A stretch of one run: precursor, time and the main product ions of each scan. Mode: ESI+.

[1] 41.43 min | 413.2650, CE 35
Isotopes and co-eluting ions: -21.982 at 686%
• [133.081,2]
• [161.075,7]
• [167.036,3]
• [171.161,6]
• [189.104,2]
• [213.107,14]
• [241.239,4]
• [253.886,4]
• [261.213,5]
• [269.297,6]
• [283.926,3]
• [287.061,3]
• [301.225,100]
• [302.240,3]
• [315.348,2]
• [325.226,6]
• [338.964,2]
• [353.238,7]
• [359.824,7]
• [367.319,16]
• [368.978,6]
• [372.054,13]
• [381.338,5]
• [386.032,6]
• [389.788,2]
• [393.159,16]
• [394.829,23]
• [403.771,3]

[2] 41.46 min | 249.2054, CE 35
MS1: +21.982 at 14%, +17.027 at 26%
• [101.025,6]
• [114.853,32]
• [116.999,9]
• [172.965,100]
• [175.024,8]
• [191.098,2]
• [193.138,4]
• [203.121,4]
• [207.991,3]
• [225.942,2]
• [230.962,11]

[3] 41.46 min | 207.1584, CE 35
• [88.983,22]
• [106.986,4]
• [122.929,2]
• [133.107,48]
• [145.050,29]
• [149.018,3]
• [151.049,100]
• [161.095,2]
• [162.882,2]
• [166.068,10]
• [189.067,11]

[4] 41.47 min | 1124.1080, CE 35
• [667.023,79]
• [792.192,25]
• [859.992,51]
• [891.283,66]
• [990.198,100]
• [991.367,56]

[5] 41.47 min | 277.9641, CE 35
• [98.993,3]
• [134.873,3]
• [138.998,2]
• [151.183,3]
• [165.005,2]
• [171.192,3]
• [175.174,2]
• [176.968,3]
• [193.963,4]
• [201.116,6]
• [203.121,2]
• [207.133,3]
• [208.119,3]
• [219.036,4]
• [221.230,3]
• [231.214,18]
• [232.172,8]
• [234.291,7]
• [235.161,100]
• [236.250,42]
• [237.044,75]
• [248.080,3]
• [249.268,3]
• [254.888,15]
• [260.167,17]
• [261.081,4]

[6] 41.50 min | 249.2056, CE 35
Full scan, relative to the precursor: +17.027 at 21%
• [100.990,6]
• [115.076,26]
• [117.147,6]
• [172.977,100]
• [174.951,6]
• [191.063,3]
• [193.125,4]
• [207.040,3]
• [208.015,3]
• [231.118,10]

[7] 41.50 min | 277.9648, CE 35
• [130.895,4]
• [177.095,4]
• [190.888,2]
• [196.160,3]
• [199.061,3]
• [214.007,3]
• [215.135,4]
• [219.150,10]
• [235.281,100]
• [236.274,20]
• [236.997,84]
• [241.264,4]
• [242.242,3]
• [250.110,9]
• [255.052,4]
• [259.237,17]
• [260.071,14]
• [261.027,7]

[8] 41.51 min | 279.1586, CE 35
• [118.016,6]
• [119.075,4]
• [135.017,3]
• [140.012,6]
• [144.840,5]
• [147.192,3]
• [149.041,83]
• [160.971,3]
• [165.913,5]
• [167.000,100]
• [170.052,3]
• [177.017,6]
• [191.099,3]
• [193.229,12]
• [201.244,26]
• [202.136,5]
• [203.005,3]
• [216.250,6]
• [222.934,7]
• [233.122,6]
• [235.091,6]
• [236.069,11]
• [237.822,96]
• [251.016,12]
• [252.100,11]
• [252.867,9]
• [254.870,6]
• [261.065,37]

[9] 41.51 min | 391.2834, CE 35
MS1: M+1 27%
• [112.907,5]
• [118.086,2]
• [149.003,100]
• [150.028,30]
• [167.095,24]
• [168.028,21]
• [228.953,2]
• [261.271,3]
• [279.337,13]
• [280.099,21]
• [314.197,4]
• [318.345,7]
• [329.179,8]
• [337.142,4]
• [348.985,8]
• [350.971,19]
• [360.429,4]
• [363.360,7]
• [368.839,3]
• [374.156,30]
• [375.183,9]

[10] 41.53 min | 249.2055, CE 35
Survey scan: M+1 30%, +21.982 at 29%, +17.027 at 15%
• [100.868,6]
• [114.885,27]
• [117.000,18]
• [133.068,2]
• [173.046,100]
• [175.076,9]
• [193.138,2]
• [203.097,5]
• [208.129,4]
• [231.045,10]

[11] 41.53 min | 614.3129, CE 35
• [242.113,17]
• [272.000,15]
• [337.124,10]
• [372.910,10]
• [431.369,8]
• [457.108,7]
• [459.408,8]
• [484.556,67]
• [490.229,10]
• [501.872,8]
• [510.502,35]
• [526.430,34]
• [537.339,7]
• [550.814,28]
• [561.076,16]
• [567.795,13]
• [570.727,12]
• [572.978,29]
• [577.699,30]
• [585.043,14]
• [585.792,17]
• [591.154,15]
• [595.939,100]

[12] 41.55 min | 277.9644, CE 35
• [125.098,3]
• [133.058,4]
• [147.046,3]
• [171.023,4]
• [175.052,7]
• [200.003,4]
• [212.113,3]
• [231.114,13]
• [232.174,4]
• [235.196,98]
• [237.024,100]
• [241.265,2]
• [247.297,5]
• [249.728,4]
• [259.141,21]
• [259.988,17]

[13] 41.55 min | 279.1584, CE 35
• [148.953,39]
• [167.055,32]
• [193.054,5]
• [204.875,100]
• [235.087,2]
• [237.275,5]
• [238.006,14]
• [250.973,3]
• [261.236,21]

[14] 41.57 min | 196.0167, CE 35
• [88.982,2]
• [109.955,3]
• [133.147,3]
• [138.029,100]
• [139.015,16]
• [151.118,6]
• [152.004,8]
• [154.932,68]
• [163.127,2]
• [177.102,4]
• [178.174,3]

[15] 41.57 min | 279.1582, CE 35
• [148.948,47]
• [166.984,34]
• [200.955,3]
• [204.817,100]
• [238.057,20]
• [261.096,25]
• [265.799,2]
• [275.772,2]

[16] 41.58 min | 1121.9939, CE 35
• [383.119,3]
• [554.275,3]
• [644.316,5]
• [646.351,5]
• [666.135,8]
• [667.329,3]
• [754.260,4]
• [766.142,5]
• [778.034,13]
• [790.212,5]
• [808.107,4]
• [878.044,44]
• [879.110,7]
• [890.041,45]
• [891.204,9]
• [896.019,3]
• [990.193,100]
• [991.421,14]

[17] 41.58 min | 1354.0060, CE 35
• [1239.794,100]

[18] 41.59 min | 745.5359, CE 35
• [499.888,17]
• [508.592,17]
• [611.653,31]
• [640.985,31]
• [649.022,18]
• [657.235,55]
• [682.003,49]
• [698.563,27]
• [713.296,100]
• [727.537,36]
• [728.212,65]

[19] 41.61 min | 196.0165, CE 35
• [110.051,4]
• [138.046,100]
• [139.037,16]
• [150.979,5]
• [151.944,6]
• [154.902,75]
• [168.059,3]
• [172.951,3]
• [177.129,5]
• [178.020,3]

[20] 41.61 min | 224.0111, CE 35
• [152.087,7]
• [153.119,15]
• [164.978,2]
• [181.934,3]
• [183.009,100]
• [188.169,3]
• [192.944,3]
• [196.173,4]
• [200.966,7]
• [205.211,9]
• [207.264,13]
• [208.031,6]

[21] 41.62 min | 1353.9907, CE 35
• [1295.333,100]
• [1335.156,78]

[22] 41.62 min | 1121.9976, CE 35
• [678.121,5]
• [758.489,6]
• [759.305,6]
• [777.857,7]
• [779.112,5]
• [790.277,18]
• [858.301,5]
• [878.128,34]
• [890.188,16]
• [891.327,3]
• [970.081,5]
• [990.203,100]
• [991.224,7]
• [1085.996,4]

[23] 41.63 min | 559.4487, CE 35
• [262.214,31]
• [432.953,15]
• [498.110,40]
• [502.955,21]
• [513.073,40]
• [518.157,79]
• [522.788,24]
• [536.784,24]
• [541.032,100]
• [541.883,70]
• [542.892,32]
• [551.286,43]

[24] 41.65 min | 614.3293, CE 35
• [261.910,22]
• [327.329,25]
• [450.808,15]
• [483.329,10]
• [486.229,9]
• [488.481,20]
• [527.789,18]
• [555.275,19]
• [561.070,13]
• [569.842,15]
• [572.811,100]
• [581.211,39]
• [590.167,41]
• [595.307,47]
• [596.754,29]
• [597.753,21]
• [598.990,44]

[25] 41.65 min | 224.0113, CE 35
• [124.984,2]
• [152.007,11]
• [153.155,10]
• [154.113,2]
• [177.096,2]
• [179.165,2]
• [180.191,2]
• [182.946,100]
• [200.945,6]
• [205.111,12]
• [206.093,5]
• [207.083,21]
• [208.107,3]

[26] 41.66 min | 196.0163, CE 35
• [109.990,6]
• [132.828,4]
• [137.986,100]
• [139.023,15]
• [151.130,5]
• [151.993,2]
• [154.848,81]
• [173.087,2]
• [178.077,8]

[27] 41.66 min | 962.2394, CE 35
• [790.526,100]
• [944.828,84]

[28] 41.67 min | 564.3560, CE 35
• [175.216,2]
• [371.454,3]
• [459.485,2]
• [500.292,2]
• [503.188,2]
• [504.944,3]
• [507.361,2]
• [517.931,4]
• [545.973,3]
• [547.350,100]
• [550.901,2]

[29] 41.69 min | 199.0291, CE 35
• [67.008,5]
• [69.007,6]
• [71.055,2]
• [72.024,4]
• [79.011,3]
• [80.999,9]
• [82.963,16]
• [85.036,3]
• [86.090,4]
• [93.048,9]
• [94.979,9]
• [96.028,2]
• [96.991,17]
• [97.965,3]
• [100.059,7]
• [107.000,12]
• [109.023,2]
• [111.070,8]
• [114.119,7]
• [121.092,10]
• [123.120,2]
• [124.992,3]
• [128.137,4]
• [135.066,3]
• [157.905,100]
• [181.126,3]

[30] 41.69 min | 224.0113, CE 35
• [152.051,5]
• [153.085,12]
• [153.982,3]
• [165.974,2]
• [182.985,100]
• [200.973,5]
• [205.161,5]
• [207.207,14]
• [208.143,6]
• [209.988,2]

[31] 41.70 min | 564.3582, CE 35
• [221.194,3]
• [254.827,3]
• [265.078,4]
• [309.167,3]
• [528.208,3]
• [547.395,100]

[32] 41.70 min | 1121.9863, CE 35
• [534.047,9]
• [555.139,2]
• [566.026,3]
• [658.492,3]
• [667.299,7]
• [758.323,6]
• [766.236,3]
• [778.203,16]
• [779.137,7]
• [790.016,4]
• [851.221,4]
• [857.862,7]
• [870.111,3]
• [878.195,16]
• [879.008,11]
• [890.271,39]
• [990.120,100]
• [991.097,12]
• [1103.578,2]

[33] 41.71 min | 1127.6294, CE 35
• [1047.490,25]
• [1068.001,100]
• [1109.518,36]
• [1112.770,10]

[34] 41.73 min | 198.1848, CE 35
• [67.031,18]
• [68.968,44]
• [71.010,13]
• [72.022,17]
• [78.945,19]
• [81.041,49]
• [83.015,100]
• [84.902,9]
• [86.048,19]
• [93.030,36]
• [94.973,41]
• [96.999,78]
• [100.098,31]
• [106.986,45]
• [109.061,13]
• [111.102,38]
• [114.051,29]
• [121.062,50]
• [122.998,8]
• [124.060,7]
• [125.091,24]
• [128.111,30]
• [135.037,11]
• [138.073,7]
• [142.097,7]
• [157.020,66]
• [163.135,12]
• [180.094,24]

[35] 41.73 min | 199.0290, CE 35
• [67.043,3]
• [68.961,9]
• [72.098,4]
• [78.975,5]
• [80.923,8]
• [81.991,2]
• [83.090,17]
• [85.050,2]
• [86.033,3]
• [93.007,8]
• [95.044,8]
• [97.045,15]
• [98.087,3]
• [100.082,5]
• [107.017,10]
• [108.074,2]
• [109.034,2]
• [110.111,2]
• [111.028,9]
• [114.113,4]
• [121.111,11]
• [125.072,3]
• [157.980,100]
• [163.086,4]
• [181.049,5]

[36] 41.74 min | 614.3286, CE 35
• [291.196,5]
• [373.219,24]
• [463.115,11]
• [470.314,41]
• [481.799,7]
• [501.155,23]
• [516.125,9]
• [518.938,5]
• [523.634,5]
• [531.555,13]
• [552.786,9]
• [556.529,37]
• [567.885,44]
• [568.541,22]
• [572.519,8]
• [573.514,12]
• [585.639,30]
• [586.608,14]
• [590.927,12]
• [595.399,39]
• [596.084,100]
• [597.050,30]
• [598.912,32]
• [599.862,45]
• [602.861,26]
• [607.617,15]

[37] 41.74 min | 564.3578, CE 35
• [177.012,3]
• [529.200,4]
• [547.416,100]

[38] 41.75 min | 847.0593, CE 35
• [684.866,61]
• [775.552,15]
• [796.690,59]
• [800.534,77]
• [806.858,100]
• [811.510,19]
• [816.806,34]
• [818.267,19]
• [823.303,42]
• [828.709,65]
• [831.431,73]

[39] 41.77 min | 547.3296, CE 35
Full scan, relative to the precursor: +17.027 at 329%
• [177.014,51]
• [221.113,12]
• [243.233,11]
• [265.321,17]
• [280.902,8]
• [309.127,91]
• [327.250,10]
• [352.890,25]
• [371.334,17]
• [376.798,9]
• [397.246,39]
• [410.118,11]
• [434.322,10]
• [443.081,13]
• [448.420,19]
• [454.891,7]
• [481.335,13]
• [485.267,14]
• [498.968,16]
• [500.754,7]
• [502.061,6]
• [503.066,72]
• [503.827,20]
• [505.406,21]
• [521.179,14]
• [528.665,100]
• [529.310,26]
• [529.989,41]

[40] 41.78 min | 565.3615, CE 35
• [178.084,2]
• [309.006,4]
• [459.405,5]
• [460.246,7]
• [518.937,3]
• [524.016,3]
• [529.382,3]
• [530.377,4]
• [539.856,3]
• [544.356,18]
• [547.370,100]
• [548.465,85]

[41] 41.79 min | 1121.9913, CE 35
• [666.220,3]
• [667.299,5]
• [678.062,7]
• [747.858,2]
• [767.279,8]
• [778.124,10]
• [789.930,3]
• [870.352,3]
• [878.264,28]
• [879.323,9]
• [890.116,35]
• [970.183,5]
• [990.100,100]
• [991.135,10]

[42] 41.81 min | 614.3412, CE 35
• [287.160,9]
• [329.300,6]
• [361.815,26]
• [371.998,28]
• [383.905,10]
• [403.654,33]
• [434.235,100]
• [500.854,14]
• [515.195,89]
• [530.521,41]
• [555.454,6]
• [557.836,22]
• [558.793,7]
• [568.422,53]
• [569.409,9]
• [570.097,33]
• [572.642,21]
• [577.862,14]
• [578.681,42]
• [590.268,8]
• [591.097,31]
• [595.280,12]
• [596.053,48]
• [597.061,49]
• [598.300,16]

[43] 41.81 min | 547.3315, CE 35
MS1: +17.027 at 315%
• [177.071,40]
• [179.119,12]
• [218.907,22]
• [221.125,29]
• [263.137,21]
• [264.983,19]
• [309.225,38]
• [315.691,8]
• [327.350,56]
• [353.077,12]
• [397.326,48]
• [402.017,10]
• [415.297,34]
• [436.964,10]
• [441.285,13]
• [448.509,18]
• [451.278,12]
• [459.048,52]
• [501.222,38]
• [503.367,93]
• [505.829,17]
• [506.784,19]
• [518.629,10]
• [527.455,49]
• [528.893,100]
• [530.022,13]
• [531.910,15]
• [540.935,38]

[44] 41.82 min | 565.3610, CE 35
• [177.196,2]
• [425.494,3]
• [503.426,3]
• [519.183,3]
• [546.649,8]
• [547.314,100]
• [548.406,89]

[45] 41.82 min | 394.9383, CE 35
• [148.980,9]
• [185.129,11]
• [189.049,3]
• [191.165,3]
• [239.041,8]
• [265.018,9]
• [277.232,12]
• [284.696,4]
• [293.353,6]
• [311.140,5]
• [314.004,11]
• [315.218,4]
• [333.361,8]
• [335.119,2]
• [339.172,10]
• [348.790,8]
• [350.170,14]
• [353.865,30]
• [358.251,7]
• [358.877,5]
• [360.980,9]
• [366.975,6]
• [369.025,4]
• [369.976,5]
• [375.138,2]
• [377.128,100]
• [379.319,2]
• [380.160,5]

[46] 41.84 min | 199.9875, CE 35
• [158.862,100]

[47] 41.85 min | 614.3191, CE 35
• [340.224,100]
• [341.995,23]
• [363.334,12]
• [371.186,8]
• [398.164,9]
• [420.094,9]
• [460.533,13]
• [485.966,17]
• [518.003,5]
• [528.768,26]
• [533.239,11]
• [540.903,12]
• [554.159,11]
• [556.246,10]
• [568.588,27]
• [573.304,17]
• [578.035,41]
• [588.777,7]
• [594.280,4]
• [595.826,73]
• [597.010,23]
• [608.147,16]
• [611.913,8]

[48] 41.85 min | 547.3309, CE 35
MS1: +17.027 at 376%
• [177.101,58]
• [219.121,17]
• [220.917,27]
• [239.041,8]
• [265.287,8]
• [296.268,12]
• [297.322,12]
• [327.237,8]
• [396.911,53]
• [438.332,9]
• [456.791,24]
• [459.485,35]
• [467.547,15]
• [501.986,19]
• [503.272,41]
• [504.142,6]
• [505.678,43]
• [512.415,5]
• [516.872,8]
• [523.772,12]
• [525.851,7]
• [526.900,16]
• [529.049,100]
• [529.933,28]
• [530.677,5]
• [539.848,9]
• [540.977,10]
• [541.955,6]

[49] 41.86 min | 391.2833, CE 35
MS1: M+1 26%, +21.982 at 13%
• [148.990,100]
• [150.070,35]
• [167.026,13]
• [167.795,14]
• [217.143,3]
• [279.197,13]
• [280.012,24]
• [287.194,3]
• [302.889,3]
• [329.206,35]
• [332.332,3]
• [344.000,4]
• [345.989,10]
• [348.196,5]
• [350.774,11]
• [357.080,3]
• [364.900,3]
• [366.787,4]
• [369.096,5]
• [369.820,6]
• [374.151,22]
• [374.995,11]
• [375.994,4]
• [383.259,7]

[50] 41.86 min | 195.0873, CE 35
• [88.991,5]
• [110.046,3]
• [133.038,6]
• [138.045,100]
• [151.106,7]
• [153.034,3]
• [153.962,5]
• [163.085,2]
• [176.969,9]

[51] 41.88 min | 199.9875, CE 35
• [157.998,2]
• [158.905,100]

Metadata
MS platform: LTQ-FT (Thermo Fisher Scientific)
Sample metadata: blank or medium control
Dataset: LC-MS analysis of parsley
Accession: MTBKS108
